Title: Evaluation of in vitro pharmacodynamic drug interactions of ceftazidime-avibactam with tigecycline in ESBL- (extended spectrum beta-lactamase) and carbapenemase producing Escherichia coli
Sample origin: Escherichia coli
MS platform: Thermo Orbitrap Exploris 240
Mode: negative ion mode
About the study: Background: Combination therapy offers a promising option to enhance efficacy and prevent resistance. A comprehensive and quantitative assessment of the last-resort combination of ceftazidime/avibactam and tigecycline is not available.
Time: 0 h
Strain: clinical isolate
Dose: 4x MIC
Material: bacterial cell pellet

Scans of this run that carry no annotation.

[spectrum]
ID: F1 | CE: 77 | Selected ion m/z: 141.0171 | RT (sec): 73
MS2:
1. 113.0705 | 3
2. 59.0139 | 100

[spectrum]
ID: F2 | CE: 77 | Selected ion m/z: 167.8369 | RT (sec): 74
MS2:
1. 167.8372 | 18
2. 136.5262 | 10
3. 132.8679 | 100
4. 126.1280 | 10
5. 83.6067 | 9
6. 42.4280 | 9

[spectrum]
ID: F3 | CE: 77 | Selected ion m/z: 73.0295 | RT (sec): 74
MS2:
1. 73.0296 | 100

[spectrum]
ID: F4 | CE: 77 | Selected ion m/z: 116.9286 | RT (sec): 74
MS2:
1. 116.9287 | 100
2. 99.9260 | 37
3. 90.0101 | 2

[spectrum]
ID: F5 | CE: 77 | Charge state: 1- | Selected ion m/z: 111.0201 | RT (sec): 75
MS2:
1. 111.0202 | 96
2. 41.9986 | 100

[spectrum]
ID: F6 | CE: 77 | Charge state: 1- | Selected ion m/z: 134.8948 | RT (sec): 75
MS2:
1. 134.8948 | 100
2. 121.0162 | 3
3. 116.8427 | 3
4. 99.9256 | 11
5. 59.9632 | 3
6. 41.9093 | 3

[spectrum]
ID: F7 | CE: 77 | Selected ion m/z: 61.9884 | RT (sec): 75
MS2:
1. 61.9885 | 100
2. 45.9935 | 6

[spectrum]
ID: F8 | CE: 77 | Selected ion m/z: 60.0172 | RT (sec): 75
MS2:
1. 60.0173 | 100
2. 59.9855 | 1

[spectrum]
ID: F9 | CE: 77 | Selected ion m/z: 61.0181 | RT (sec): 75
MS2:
1. 61.0182 | 100

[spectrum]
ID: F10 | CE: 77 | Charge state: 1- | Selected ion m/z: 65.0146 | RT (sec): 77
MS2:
1. 65.0146 | 100
2. 48.0203 | 1

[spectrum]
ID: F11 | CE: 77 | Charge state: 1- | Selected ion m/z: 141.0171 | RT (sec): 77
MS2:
1. 59.0139 | 100

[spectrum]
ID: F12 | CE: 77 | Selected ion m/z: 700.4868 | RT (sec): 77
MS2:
1. 580.8857 | 4
2. 282.2524 | 9
3. 281.2485 | 55
4. 267.2332 | 62
5. 255.2334 | 25
6. 253.2175 | 100
7. 166.2025 | 3
8. 152.9963 | 14
9. 140.0127 | 4
10. 78.9592 | 30
